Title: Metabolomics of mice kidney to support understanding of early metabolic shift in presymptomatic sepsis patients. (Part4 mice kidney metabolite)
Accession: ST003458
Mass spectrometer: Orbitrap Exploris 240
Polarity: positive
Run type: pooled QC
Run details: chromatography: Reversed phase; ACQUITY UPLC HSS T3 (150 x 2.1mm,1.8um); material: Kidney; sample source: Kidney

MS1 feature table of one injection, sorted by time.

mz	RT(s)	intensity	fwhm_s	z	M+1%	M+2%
189.112	520	6.8e5	3	-	-	-
87.044	520	5.6e5	5	-	-	-
129.055	520	5.5e5	3	-	-	-
101.060	520	3.4e5	5	-	-	-
337.235	521	5.1e5	3	-	-	-
382.295	522	4.8e5	3	-	-	-
332.280	522	4.6e5	3	-	-	-
279.232	522	4.4e5	3	-	-	-
297.242	522	4.3e5	4	-	-	-
315.253	522	3.4e5	3	-	-	-
315.264	522	7.0e5	6	1	27	-
288.253	524	5.2e5	4	-	-	-
219.174	525	3.6e5	5	-	-	-
212.201	526	4.7e5	4	-	-	-
161.096	526	4.7e5	6	-	-	-
353.266	526	3.7e5	59	-	-	-
98.984	526	3.4e5	3	-	-	-
163.075	526	3.1e5	4	-	-	-
279.204	526	3.0e5	3	-	-	-
177.127	526	2.8e5	3	-	-	-
211.109	526	2.6e5	5	-	-	-
613.169	528	4.7e5	5	-	-	-
336.931	528	2.5e5	68	-	-	-
863.587	528	1.7e6	3	1	79	31
540.269	528	1.6e6	5	1	42	-
376.293	528	1.6e6	4	-	-	-
93.628	528	1.5e6	3	-	-	-
444.362	528	1.3e6	5	1	29	-
94.180	528	1.3e6	3	-	-	-
93.853	528	1.3e6	3	-	-	-
412.336	528	1.0e6	4	1	26	-
824.627	528	9.7e5	3	-	-	-
657.427	528	8.1e5	3	2	104	-
93.739	528	8.0e5	3	-	-	-
846.610	528	6.6e5	3	-	-	-
513.245	528	6.3e5	5	-	-	-
94.291	528	6.3e5	3	-	-	-
107.588	528	6.2e5	4	-	-	-
394.303	528	6.0e5	3	-	-	-
646.937	528	5.5e5	3	-	-	-
